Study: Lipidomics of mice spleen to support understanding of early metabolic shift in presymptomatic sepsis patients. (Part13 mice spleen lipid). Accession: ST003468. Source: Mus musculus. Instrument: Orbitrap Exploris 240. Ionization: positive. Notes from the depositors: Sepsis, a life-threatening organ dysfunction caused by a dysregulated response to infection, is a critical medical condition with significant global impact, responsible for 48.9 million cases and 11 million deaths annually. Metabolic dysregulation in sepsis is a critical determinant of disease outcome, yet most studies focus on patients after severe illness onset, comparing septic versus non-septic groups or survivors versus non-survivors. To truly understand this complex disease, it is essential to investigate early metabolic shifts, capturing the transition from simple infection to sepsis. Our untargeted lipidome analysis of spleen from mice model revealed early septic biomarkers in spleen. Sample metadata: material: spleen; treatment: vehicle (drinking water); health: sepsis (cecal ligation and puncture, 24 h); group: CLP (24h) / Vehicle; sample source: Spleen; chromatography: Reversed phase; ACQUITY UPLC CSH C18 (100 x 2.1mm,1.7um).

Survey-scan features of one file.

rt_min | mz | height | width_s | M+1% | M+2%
13.14 | 871.311 | 5.0e5 | 3 | - | -
13.14 | 870.308 | 4.4e5 | 3 | - | -
13.14 | 834.619 | 3.9e5 | 3 | - | -
13.14 | 1224.322 | 3.2e5 | 3 | - | -
13.14 | 283.175 | 2.8e5 | 20 | - | -
13.15 | 824.652 | 3.2e6 | 6 | 43 | -
13.15 | 778.576 | 1.7e6 | 8 | - | -
13.18 | 1087.325 | 2.1e6 | 5 | 75 | -
13.18 | 779.575 | 1.5e6 | 8 | - | -
13.18 | 225.043 | 1.5e6 | 3 | - | -
13.18 | 730.870 | 1.4e6 | 6 | - | -
13.18 | 756.634 | 1.2e6 | 5 | - | -
13.18 | 782.076 | 9.6e5 | 7 | - | -
13.18 | 809.092 | 8.2e5 | 5 | - | -
13.19 | 1073.113 | 3.6e6 | 3 | 263 | -
13.19 | 1073.503 | 3.2e6 | 4 | - | -
13.19 | 1075.429 | 2.7e6 | 5 | - | -
13.19 | 840.650 | 2.0e6 | 10 | 76 | -
13.19 | 429.089 | 1.9e6 | 4 | - | -
13.19 | 1086.323 | 1.9e6 | 5 | - | -
13.19 | 1057.286 | 1.9e6 | 4 | - | -
13.19 | 268.081 | 1.9e6 | 3 | - | -
13.19 | 268.581 | 1.6e6 | 5 | - | -
13.19 | 268.072 | 1.5e6 | 4 | - | -
13.19 | 890.662 | 1.4e6 | 6 | - | -
13.19 | 268.830 | 1.2e6 | 3 | - | -
13.19 | 836.619 | 1.0e6 | 7 | - | -
13.19 | 1194.312 | 9.2e5 | 8 | - | -
13.19 | 739.886 | 8.3e5 | 5 | - | -
13.19 | 526.431 | 7.9e5 | 9 | - | -
13.20 | 285.010 | 2.6e6 | 5 | - | -
13.20 | 1191.316 | 2.3e6 | 8 | - | -
13.20 | 371.101 | 2.1e6 | 5 | - | -
13.20 | 803.590 | 2.0e6 | 5 | - | -
13.20 | 445.120 | 1.7e6 | 3 | - | -
13.20 | 308.026 | 1.6e6 | 3 | - | -
13.20 | 268.332 | 1.6e6 | 5 | - | -
13.20 | 802.088 | 1.4e6 | 5 | - | -
13.20 | 268.572 | 1.4e6 | 3 | - | -
13.20 | 268.323 | 1.2e6 | 5 | - | -
13.20 | 281.051 | 1.2e6 | 3 | - | -
13.20 | 815.596 | 1.0e6 | 7 | - | -
13.20 | 741.676 | 6.8e5 | 5 | - | -
13.21 | 740.545 | 1.6e6 | 5 | - | -
13.21 | 787.080 | 1.4e6 | 3 | - | -
13.21 | 759.561 | 1.3e6 | 6 | - | -
13.21 | 777.948 | 1.1e6 | 5 | - | -
13.21 | 227.452 | 1.1e6 | 4 | - | -
13.21 | 763.560 | 1.0e6 | 7 | - | -
13.22 | 769.558 | 1.7e6 | 5 | 74 | -
13.22 | 991.187 | 1.7e6 | 3 | 67 | -
13.22 | 823.353 | 1.3e6 | 3 | - | -
13.22 | 743.547 | 8.5e5 | 5 | - | -
13.23 | 1060.256 | 3.4e6 | 8 | 61 | 42
13.23 | 1058.255 | 3.1e6 | 8 | - | -
13.23 | 876.304 | 2.9e6 | 3 | 61 | 56
13.23 | 768.555 | 1.7e6 | 6 | - | -
13.23 | 794.083 | 1.1e6 | 2 | - | -
13.23 | 890.319 | 1.1e6 | 3 | - | -
13.23 | 592.567 | 1.0e6 | 3 | - | -
13.23 | 785.204 | 7.7e5 | 6 | - | -
13.23 | 821.605 | 6.5e5 | 10 | - | -
13.24 | 624.237 | 3.4e6 | 3 | 61 | 52
13.24 | 835.258 | 1.8e6 | 5 | - | -
13.24 | 812.596 | 1.2e6 | 6 | - | -
13.24 | 832.610 | 1.0e6 | 5 | - | -
13.24 | 750.555 | 9.7e5 | 9 | - | -
13.24 | 817.605 | 8.9e5 | 11 | - | -
13.24 | 763.317 | 8.4e5 | 3 | - | -
13.24 | 840.117 | 7.3e5 | 5 | - | -
13.24 | 834.615 | 6.9e5 | 11 | - | -
13.25 | 834.258 | 1.9e6 | 5 | - | -
13.25 | 836.254 | 1.7e6 | 5 | - | -
13.25 | 805.592 | 1.2e6 | 3 | - | -
13.25 | 618.582 | 1.2e6 | 3 | 59 | -
13.25 | 839.742 | 7.3e5 | 5 | - | -
13.25 | 782.574 | 7.3e5 | 8 | - | -
13.25 | 640.563 | 7.1e5 | 3 | - | -
13.26 | 766.573 | 1.5e6 | 3 | 40 | -
13.26 | 1160.232 | 1.0e6 | 3 | 97 | -
13.26 | 807.095 | 8.0e5 | 6 | - | -
13.26 | 808.594 | 7.5e5 | 8 | - | -
13.26 | 795.961 | 7.3e5 | 3 | - | -
13.26 | 829.107 | 7.2e5 | 3 | - | -
13.26 | 756.559 | 7.2e5 | 7 | - | -
13.26 | 753.559 | 6.4e5 | 6 | - | -
13.26 | 1125.831 | 6.0e5 | 5 | - | -
13.26 | 797.838 | 5.4e5 | 4 | - | -
13.26 | 841.742 | 5.2e5 | 5 | - | -
13.27 | 780.591 | 2.5e6 | 5 | 51 | -
13.27 | 799.669 | 2.4e6 | 5 | 42 | -
13.27 | 796.086 | 1.2e6 | 6 | 106 | -
13.27 | 803.471 | 8.7e5 | 6 | - | -
13.27 | 803.340 | 8.2e5 | 5 | - | -
13.27 | 783.576 | 8.2e5 | 7 | - | -
13.27 | 808.719 | 8.0e5 | 6 | - | -
13.27 | 806.846 | 7.4e5 | 5 | - | -
13.27 | 859.631 | 6.8e5 | 10 | - | -
13.27 | 763.118 | 6.5e5 | 5 | - | -
13.27 | 798.088 | 6.4e5 | 3 | 127 | -
13.27 | 827.108 | 6.0e5 | 6 | - | -
13.27 | 1140.596 | 5.9e5 | 3 | - | -
13.27 | 767.899 | 5.8e5 | 5 | - | -
13.27 | 810.472 | 5.4e5 | 6 | - | -
13.27 | 785.078 | 5.0e5 | 6 | - | -
13.27 | 780.797 | 4.9e5 | 6 | - | -
13.27 | 1067.133 | 4.2e5 | 3 | - | -
13.27 | 1065.132 | 4.1e5 | 3 | - | -
13.27 | 915.880 | 3.8e5 | 6 | - | -
13.28 | 797.587 | 1.5e6 | 4 | 56 | -
13.28 | 822.602 | 1.0e6 | 5 | - | -
13.28 | 777.574 | 9.9e5 | 6 | - | -
13.28 | 761.560 | 8.6e5 | 5 | - | -
13.28 | 763.008 | 7.2e5 | 6 | - | -
13.28 | 805.097 | 6.8e5 | 8 | - | -
13.28 | 869.641 | 5.7e5 | 8 | - | -
13.28 | 696.650 | 5.7e5 | 5 | - | -
13.28 | 825.357 | 5.6e5 | 6 | - | -
13.28 | 1154.854 | 5.4e5 | 6 | - | -
13.28 | 783.453 | 4.8e5 | 3 | - | -
13.28 | 785.918 | 4.7e5 | 5 | - | -
13.28 | 843.369 | 3.8e5 | 6 | - | -
13.29 | 773.654 | 1.8e6 | 5 | 45 | -
13.29 | 1296.344 | 1.4e6 | 4 | 125 | -
13.29 | 990.238 | 1.4e6 | 8 | 30 | -
13.29 | 823.604 | 1.1e6 | 5 | - | -
13.29 | 389.397 | 9.0e5 | 28 | - | -
13.29 | 819.603 | 8.8e5 | 8 | - | -
13.29 | 817.850 | 8.5e5 | 5 | - | -
13.29 | 832.361 | 7.3e5 | 3 | - | -
13.29 | 767.787 | 7.2e5 | 5 | - | -
13.29 | 797.031 | 7.1e5 | 6 | - | -
13.29 | 863.633 | 6.6e5 | 4 | - | -
13.29 | 816.599 | 6.6e5 | 5 | - | -
13.29 | 787.360 | 6.0e5 | 7 | - | -
13.29 | 776.128 | 6.0e5 | 6 | - | -
13.29 | 748.551 | 5.9e5 | 4 | - | -
13.29 | 837.741 | 5.8e5 | 4 | - | -
13.29 | 753.220 | 5.6e5 | 6 | - | -
13.29 | 766.120 | 5.5e5 | 6 | - | -
13.29 | 496.421 | 4.3e5 | 6 | - | -
13.29 | 839.491 | 3.1e5 | 5 | - | -
13.30 | 1059.256 | 2.9e6 | 8 | - | -
13.30 | 813.685 | 2.3e6 | 5 | 50 | -
13.30 | 772.582 | 1.2e6 | 9 | 50 | 78
13.30 | 1222.326 | 1.0e6 | 4 | 113 | -
13.30 | 776.617 | 9.1e5 | 4 | - | -
13.30 | 779.244 | 8.6e5 | 5 | - | -
13.30 | 812.223 | 7.4e5 | 4 | - | -
13.30 | 824.984 | 7.4e5 | 5 | - | -
13.30 | 806.717 | 6.5e5 | 5 | - | -
13.30 | 839.618 | 6.3e5 | 5 | - | -
13.30 | 817.726 | 5.7e5 | 5 | - | -
13.30 | 784.021 | 5.7e5 | 6 | - | -
13.30 | 837.990 | 5.0e5 | 4 | - | -
13.30 | 769.234 | 4.9e5 | 6 | - | -
13.30 | 782.242 | 4.8e5 | 6 | - | -
13.30 | 806.477 | 4.2e5 | 6 | - | -
13.30 | 841.369 | 4.0e5 | 7 | - | -
13.30 | 785.692 | 3.9e5 | 4 | - | -
13.32 | 808.666 | 3.8e6 | 4 | 46 | -
13.32 | 830.650 | 3.3e6 | 4 | 50 | -
13.32 | 795.256 | 9.1e5 | 6 | - | -
13.32 | 759.672 | 8.7e5 | 2 | - | -
13.32 | 775.908 | 6.0e5 | 6 | - | -
13.32 | 783.909 | 6.0e5 | 5 | - | -
13.32 | 777.463 | 5.8e5 | 6 | - | -
13.32 | 772.683 | 5.3e5 | 6 | - | -
13.32 | 823.230 | 5.3e5 | 5 | - | -
13.32 | 769.347 | 5.2e5 | 6 | - | -
13.32 | 812.347 | 5.2e5 | 4 | - | -
13.32 | 779.129 | 5.1e5 | 6 | - | -
13.32 | 790.463 | 4.9e5 | 9 | - | -
13.33 | 723.532 | 8.9e5 | 22 | - | -
13.33 | 766.236 | 8.8e5 | 8 | - | -
13.33 | 846.624 | 8.0e5 | 7 | - | -
13.33 | 785.462 | 6.7e5 | 7 | - | -
13.33 | 819.481 | 6.1e5 | 7 | - | -
13.33 | 796.809 | 5.6e5 | 5 | - | -
13.33 | 848.620 | 5.0e5 | 11 | - | -
13.33 | 850.625 | 4.7e5 | 9 | - | -
13.33 | 1183.873 | 4.5e5 | 7 | - | -
13.34 | 950.703 | 5.5e5 | 8 | - | -
13.34 | 801.809 | 4.9e5 | 5 | - | -
13.34 | 848.748 | 4.6e5 | 5 | - | -
13.34 | 1310.251 | 4.6e5 | 9 | - | -
13.34 | 772.461 | 4.3e5 | 6 | - | -
13.34 | 874.142 | 4.2e5 | 3 | - | -
13.34 | 764.342 | 4.1e5 | 5 | - | -
13.34 | 778.910 | 3.5e5 | 6 | - | -
13.35 | 610.540 | 1.7e6 | 5 | 40 | -
13.35 | 644.598 | 1.4e6 | 4 | 48 | -
13.35 | 804.929 | 8.6e5 | 6 | - | -
13.35 | 982.260 | 8.4e5 | 3 | 90 | -
13.35 | 626.514 | 6.4e5 | 4 | - | -
13.35 | 666.580 | 6.3e5 | 4 | - | -
13.35 | 814.599 | 5.9e5 | 12 | - | -
13.35 | 796.699 | 5.9e5 | 4 | - | -
13.35 | 809.818 | 5.4e5 | 3 | - | -
13.35 | 843.122 | 4.9e5 | 8 | - | -
13.35 | 962.316 | 4.5e5 | 7 | - | -
13.35 | 717.685 | 3.8e5 | 8 | - | -
13.35 | 1117.353 | 3.8e5 | 11 | - | -
13.35 | 962.715 | 3.4e5 | 8 | - | -
13.35 | 1179.198 | 3.3e5 | 3 | - | -
13.36 | 605.585 | 1.2e6 | 4 | - | -
13.36 | 777.238 | 6.1e5 | 3 | - | -
13.36 | 974.126 | 4.9e5 | 5 | - | -
13.36 | 778.796 | 3.4e5 | 5 | - | -
13.37 | 892.298 | 1.6e6 | 4 | - | -
13.37 | 893.299 | 1.5e6 | 4 | 79 | 36
13.37 | 964.301 | 1.0e6 | 3 | 94 | -
13.37 | 802.632 | 9.5e5 | 7 | 68 | -
13.37 | 936.268 | 7.7e5 | 4 | 81 | -
13.37 | 985.730 | 6.7e5 | 5 | - | -
13.37 | 835.617 | 6.1e5 | 6 | - | -
13.37 | 798.475 | 5.3e5 | 6 | - | -
13.37 | 1255.189 | 5.1e5 | 11 | - | -
13.37 | 824.280 | 4.9e5 | 5 | 140 | -
13.37 | 762.562 | 4.8e5 | 5 | 74 | -
13.37 | 848.510 | 4.6e5 | 4 | - | -
13.37 | 904.669 | 4.2e5 | 5 | - | -
13.37 | 804.487 | 3.7e5 | 13 | - | -
13.38 | 565.567 | 2.1e6 | 5 | 43 | -
13.38 | 638.656 | 1.7e6 | 6 | 54 | -
13.38 | 368.425 | 7.1e5 | 21 | - | -
13.38 | 1311.250 | 5.4e5 | 10 | 111 | 73
13.38 | 833.950 | 5.2e5 | 6 | - | -
13.38 | 997.342 | 5.1e5 | 3 | - | -
13.38 | 828.651 | 4.8e5 | 8 | 74 | -
13.38 | 829.163 | 4.5e5 | 4 | - | -
13.38 | 842.998 | 4.0e5 | 4 | - | -
13.38 | 224.128 | 3.7e5 | 15 | - | -
13.38 | 884.712 | 3.4e5 | 3 | - | -
13.38 | 1256.932 | 3.3e5 | 6 | - | -
13.38 | 624.641 | 3.3e5 | 5 | - | -
13.39 | 1051.154 | 2.8e6 | 6 | 72 | 37
13.39 | 1132.276 | 8.7e5 | 5 | 108 | -
13.39 | 844.648 | 7.6e5 | 3 | - | -
13.39 | 843.623 | 6.5e5 | 8 | - | -
13.39 | 814.941 | 5.9e5 | 6 | - | -
13.39 | 1200.221 | 5.9e5 | 16 | - | -
13.39 | 985.530 | 4.8e5 | 8 | - | -
13.39 | 786.584 | 4.3e5 | 5 | - | -
13.39 | 882.654 | 3.1e5 | 8 | - | -
13.40 | 1086.250 | 3.7e6 | 6 | - | -
13.40 | 1050.150 | 2.5e6 | 5 | - | -
13.40 | 802.572 | 1.5e6 | 4 | 40 | -
13.40 | 1195.313 | 1.4e6 | 5 | 56 | -
13.40 | 1027.179 | 1.3e6 | 5 | 86 | 72
13.40 | 1256.186 | 8.3e5 | 8 | 63 | 38
13.40 | 1031.967 | 7.5e5 | 3 | - | -
13.40 | 1020.760 | 6.5e5 | 4 | - | -
13.40 | 1180.295 | 5.9e5 | 6 | 54 | -
13.40 | 1011.167 | 5.6e5 | 3 | 43 | -
13.40 | 1071.219 | 5.5e5 | 5 | - | -
13.40 | 1008.746 | 5.2e5 | 8 | - | -
13.40 | 1020.356 | 5.1e5 | 3 | - | -
13.40 | 848.656 | 3.9e5 | 5 | - | -
13.40 | 997.142 | 3.6e5 | 5 | - | -
13.40 | 1085.230 | 3.3e5 | 3 | - | -
13.40 | 997.542 | 3.1e5 | 5 | - | -
13.41 | 804.591 | 2.7e6 | 5 | 48 | -
13.41 | 1049.154 | 2.0e6 | 6 | - | -
13.41 | 1065.133 | 1.7e6 | 5 | 103 | 108
13.41 | 799.668 | 1.4e6 | 5 | 58 | -
13.41 | 937.127 | 7.1e5 | 3 | 94 | 73
13.41 | 833.609 | 6.0e5 | 6 | - | -
13.41 | 853.302 | 5.5e5 | 4 | - | -
13.41 | 701.410 | 5.0e5 | 19 | - | -
13.41 | 824.556 | 4.4e5 | 3 | - | -
13.41 | 1032.366 | 3.0e5 | 5 | - | -
13.42 | 800.268 | 1.4e6 | 3 | 70 | 57
13.42 | 671.224 | 6.0e5 | 3 | - | -
13.42 | 1254.190 | 4.9e5 | 12 | - | -
13.42 | 1020.557 | 4.3e5 | 6 | - | -
13.42 | 826.569 | 3.4e5 | 3 | - | -
13.43 | 818.194 | 9.4e5 | 3 | 73 | 40
13.43 | 665.492 | 8.1e5 | 3 | 42 | -
13.43 | 627.535 | 8.0e5 | 3 | - | -
13.43 | 670.223 | 8.0e5 | 4 | - | -
13.43 | 672.221 | 4.4e5 | 3 | - | -
13.43 | 1256.280 | 4.4e5 | 8 | - | -
13.43 | 1055.385 | 4.3e5 | 5 | - | -
13.43 | 1055.585 | 4.0e5 | 5 | - | -
13.43 | 758.999 | 2.6e5 | 3 | - | -
13.45 | 708.512 | 2.6e6 | 20 | 45 | -
13.45 | 649.517 | 1.5e6 | 4 | 63 | -
13.45 | 644.562 | 1.4e6 | 4 | 49 | -
13.45 | 1222.250 | 8.3e5 | 15 | 113 | 104
13.45 | 953.304 | 8.0e5 | 3 | 68 | -
13.45 | 1035.381 | 3.3e5 | 3 | - | -
13.45 | 1179.194 | 3.2e5 | 3 | - | -
13.46 | 774.637 | 3.2e6 | 9 | 53 | 15
13.46 | 866.664 | 2.4e6 | 5 | 57 | 16
13.46 | 970.296 | 1.2e6 | 3 | 68 | 33
13.46 | 1134.787 | 5.2e5 | 3 | 53 | -
13.46 | 1078.601 | 3.6e5 | 6 | - | -
13.46 | 1329.219 | 3.5e5 | 8 | - | -
13.46 | 767.289 | 3.4e5 | 5 | - | -
13.46 | 882.326 | 3.2e5 | 5 | - | -
13.47 | 728.264 | 4.5e5 | 5 | - | -
13.47 | 1066.994 | 4.2e5 | 5 | - | -
13.47 | 892.677 | 4.1e5 | 3 | - | -
13.47 | 691.506 | 4.0e5 | 3 | - | -
13.47 | 783.874 | 3.4e5 | 4 | - | -
13.47 | 872.987 | 3.1e5 | 4 | - | -
13.47 | 788.617 | 2.7e5 | 9 | - | -
13.48 | 675.533 | 5.6e5 | 4 | 51 | -
13.48 | 901.841 | 4.5e5 | 5 | - | -
13.48 | 1208.274 | 3.5e5 | 9 | - | -
13.48 | 710.517 | 3.0e5 | 7 | - | -
13.48 | 653.551 | 2.6e5 | 3 | - | -
13.48 | 800.597 | 2.6e5 | 6 | - | -
13.49 | 670.577 | 1.2e6 | 3 | 34 | -
13.49 | 1165.283 | 1.2e6 | 10 | 82 | 35
13.49 | 1011.252 | 1.1e6 | 4 | - | -
13.49 | 851.270 | 8.0e5 | 6 | - | -
13.49 | 872.652 | 5.8e5 | 4 | - | -
13.49 | 580.567 | 5.6e5 | 3 | - | -
13.49 | 1346.239 | 4.7e5 | 8 | - | -
13.49 | 288.922 | 4.4e5 | 14 | - | -
13.49 | 794.314 | 4.4e5 | 3 | - | -
13.49 | 718.611 | 4.3e5 | 7 | - | -
13.49 | 1125.033 | 3.7e5 | 3 | - | -
13.49 | 1124.833 | 3.6e5 | 3 | - | -
13.49 | 1090.204 | 3.4e5 | 4 | - | -
13.49 | 1043.774 | 3.1e5 | 6 | - | -
13.49 | 468.390 | 3.0e5 | 12 | - | -
13.50 | 1119.224 | 2.1e6 | 4 | 97 | 55
13.50 | 1162.283 | 1.9e6 | 11 | - | -
13.50 | 1118.222 | 1.7e6 | 5 | - | -
13.50 | 1177.295 | 1.7e6 | 5 | 85 | 59
13.50 | 1084.345 | 1.3e6 | 3 | 95 | 87
13.50 | 878.160 | 9.5e5 | 4 | - | -
13.50 | 1010.251 | 9.5e5 | 5 | - | -
13.50 | 877.160 | 9.5e5 | 5 | - | -
13.50 | 1141.201 | 9.4e5 | 4 | 68 | 54
13.50 | 1174.285 | 8.2e5 | 5 | - | -
13.50 | 1140.210 | 7.3e5 | 3 | - | -
13.50 | 1156.184 | 6.2e5 | 7 | 106 | 79
13.50 | 950.202 | 5.7e5 | 6 | 76 | -
13.50 | 1155.182 | 5.0e5 | 7 | - | -
13.50 | 1025.262 | 4.7e5 | 5 | - | -
13.50 | 704.558 | 4.4e5 | 3 | - | -
13.50 | 985.371 | 4.3e5 | 3 | - | -
13.50 | 1160.262 | 4.2e5 | 7 | 92 | -
13.50 | 930.859 | 3.1e5 | 4 | - | -
13.50 | 682.488 | 3.0e5 | 9 | - | -
13.50 | 964.781 | 2.8e5 | 6 | - | -
13.51 | 848.272 | 2.3e6 | 7 | - | -
13.51 | 850.669 | 2.2e6 | 6 | 58 | -
13.51 | 802.249 | 5.5e5 | 5 | - | -
13.51 | 1148.252 | 5.3e5 | 4 | - | -
13.51 | 1148.448 | 4.0e5 | 3 | - | -
13.51 | 622.614 | 3.3e5 | 7 | - | -
13.52 | 782.606 | 2.9e6 | 5 | 54 | -
13.52 | 1236.264 | 5.8e5 | 5 | 103 | -
13.52 | 808.610 | 4.2e5 | 5 | - | -
13.52 | 852.265 | 3.9e5 | 6 | - | -
13.52 | 1103.194 | 3.8e5 | 6 | - | -
13.52 | 804.248 | 3.0e5 | 4 | - | -
13.52 | 432.280 | 2.8e5 | 7 | - | -
13.53 | 824.653 | 3.1e6 | 5 | 49 | -
13.53 | 945.200 | 2.3e6 | 3 | 79 | 87
13.53 | 998.292 | 2.2e6 | 4 | 87 | 82
13.53 | 548.504 | 2.1e6 | 4 | 42 | -
13.53 | 931.219 | 1.6e6 | 3 | 63 | 39
13.53 | 930.223 | 1.5e6 | 3 | - | -
13.53 | 1255.281 | 9.1e5 | 6 | - | -
13.53 | 951.288 | 6.9e5 | 4 | - | -
13.53 | 569.434 | 5.5e5 | 3 | - | -
13.53 | 1341.336 | 5.2e5 | 6 | 118 | 103
13.53 | 1446.158 | 5.0e5 | 5 | 138 | -
13.53 | 724.537 | 4.8e5 | 9 | - | -
13.53 | 1296.341 | 4.1e5 | 3 | - | -
13.53 | 1192.238 | 3.3e5 | 6 | 113 | -
13.53 | 938.283 | 3.3e5 | 3 | - | -
13.54 | 1253.283 | 2.6e6 | 15 | - | -
13.54 | 929.222 | 1.3e6 | 3 | - | -
13.54 | 681.484 | 1.0e6 | 27 | - | -
13.54 | 1386.193 | 9.9e5 | 4 | 119 | -
13.54 | 1284.277 | 8.6e5 | 7 | 116 | -
13.54 | 1444.255 | 5.8e5 | 3 | - | -
13.54 | 950.286 | 5.6e5 | 3 | - | -
13.54 | 1298.342 | 5.6e5 | 5 | 70 | -
13.54 | 1239.263 | 4.4e5 | 14 | - | -
13.54 | 1340.335 | 3.6e5 | 10 | - | -
13.54 | 452.395 | 3.2e5 | 11 | - | -
13.54 | 751.561 | 2.9e5 | 9 | - | -
13.55 | 730.575 | 3.3e6 | 5 | 43 | -
13.55 | 752.558 | 8.1e5 | 5 | 53 | -
13.55 | 685.436 | 8.0e5 | 22 | 63 | -
13.55 | 1042.228 | 4.8e5 | 3 | 76 | -
13.55 | 440.358 | 3.5e5 | 11 | - | -
13.56 | 1058.255 | 3.0e6 | 6 | 102 | 96
13.56 | 908.280 | 2.8e6 | 3 | 79 | 63
13.56 | 1016.264 | 2.5e6 | 3 | - | -
13.56 | 993.331 | 1.2e6 | 3 | - | -
13.56 | 1114.313 | 1.1e6 | 3 | - | -
